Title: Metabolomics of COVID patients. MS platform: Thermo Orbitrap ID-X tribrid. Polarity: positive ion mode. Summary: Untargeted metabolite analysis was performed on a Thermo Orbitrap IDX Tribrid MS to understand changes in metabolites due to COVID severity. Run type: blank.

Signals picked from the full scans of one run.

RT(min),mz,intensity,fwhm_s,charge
0.84,214.923,2.1e5,5,1
0.84,176.933,1.4e5,4,-
0.85,86.993,5.7e5,4,-
0.85,79.021,4.1e5,3,-
0.85,241.918,2.1e5,5,-
0.87,102.971,1.6e6,7,-
0.87,130.965,1.5e6,16,-
0.87,88.076,4.4e5,6,-
0.87,119.086,1.4e6,40,-
0.87,149.961,1.0e6,5,-
0.87,218.868,1.6e5,15,-
0.89,235.871,1.4e5,16,-
0.90,116.966,1.3e6,13,-
0.90,79.021,4.5e5,2,-
0.91,149.961,1.1e6,4,-
0.91,144.961,2.5e5,13,-
0.92,146.938,8.1e5,4,-
0.92,166.949,1.5e5,3,-
0.93,90.948,2.1e6,6,-
0.93,211.944,2.1e6,4,1
0.93,193.933,9.7e5,3,-
0.93,107.049,5.3e5,25,-
0.93,221.928,3.4e5,4,-
0.93,196.920,2.9e5,4,-
0.95,120.943,1.2e6,5,-
0.95,74.953,4.8e5,3,-
0.95,79.021,4.1e5,4,-
0.95,102.971,1.6e6,5,-
0.95,146.938,7.9e5,2,-
0.95,122.939,4.7e5,25,-
0.96,136.953,2.9e5,11,-
0.97,130.965,1.3e6,3,1
0.97,116.966,1.3e6,2,-
0.97,146.938,7.5e5,4,-
0.97,144.961,2.5e5,2,-
0.97,146.997,1.9e5,4,-
0.98,72.937,1.3e6,8,-
0.98,161.961,1.6e5,8,-
0.99,130.982,9.1e5,18,-
0.99,149.961,2.9e6,2,-
0.99,74.097,4.5e5,2,-
0.99,158.977,3.0e5,18,-
0.99,166.949,1.5e5,8,-
1.00,73.945,2.7e5,4,-
1.01,79.021,4.2e5,4,-
1.01,130.965,1.5e6,16,-
1.02,117.935,3.0e6,4,-
1.02,163.977,9.7e5,2,-
1.03,144.998,7.9e5,4,-
1.03,138.954,2.4e5,19,-
1.04,172.993,6.4e5,4,-
1.04,148.976,4.7e5,19,-
1.04,73.945,4.2e5,2,-
1.04,91.956,3.6e5,3,-
1.06,90.948,1.6e6,8,-
1.07,163.977,2.1e6,3,-
1.07,144.998,8.2e5,2,-
1.07,116.986,2.6e5,4,-
1.08,148.976,4.6e5,3,-
1.09,118.943,1.9e6,6,-
1.09,102.971,1.6e6,7,-
1.09,103.956,5.4e5,6,-
1.10,107.049,5.2e5,25,-
1.10,79.021,4.1e5,5,-
1.11,103.956,5.6e5,2,-
1.13,133.950,2.3e5,2,-
1.14,74.953,2.4e5,4,-
1.14,145.930,2.0e6,3,-
1.14,144.998,8.8e5,4,-
1.14,73.945,5.1e5,7,-
1.14,74.097,4.9e5,4,-
1.14,79.021,4.4e5,2,-
1.15,103.956,6.3e5,2,-
1.15,91.956,3.8e5,7,-
1.16,107.951,1.5e6,3,-
1.17,136.954,1.6e5,9,-
1.18,171.149,1.3e6,38,-
1.18,144.998,9.5e5,6,-
1.18,76.953,4.0e5,7,-
1.19,117.935,1.6e6,2,-
1.19,88.076,4.8e5,13,-
1.20,118.943,1.8e6,13,-
1.21,154.982,1.2e6,15,-
1.21,130.982,3.4e5,17,-
1.21,74.953,2.3e5,2,-
1.22,79.022,4.6e5,4,-
1.22,74.097,4.8e5,4,-
1.23,163.977,3.5e6,10,-
1.23,103.956,7.1e5,5,-
1.23,73.945,5.6e5,9,-
1.23,91.956,4.1e5,2,-
1.24,285.889,1.4e5,65,-
1.25,102.971,1.5e6,9,-
1.25,74.097,5.1e5,2,-
1.25,126.987,2.3e5,65,-
1.26,154.982,1.3e6,19,-
1.27,76.953,3.4e5,4,-
1.30,103.956,7.3e5,4,-
1.30,116.986,4.4e5,14,-
1.30,90.948,1.4e6,10,-
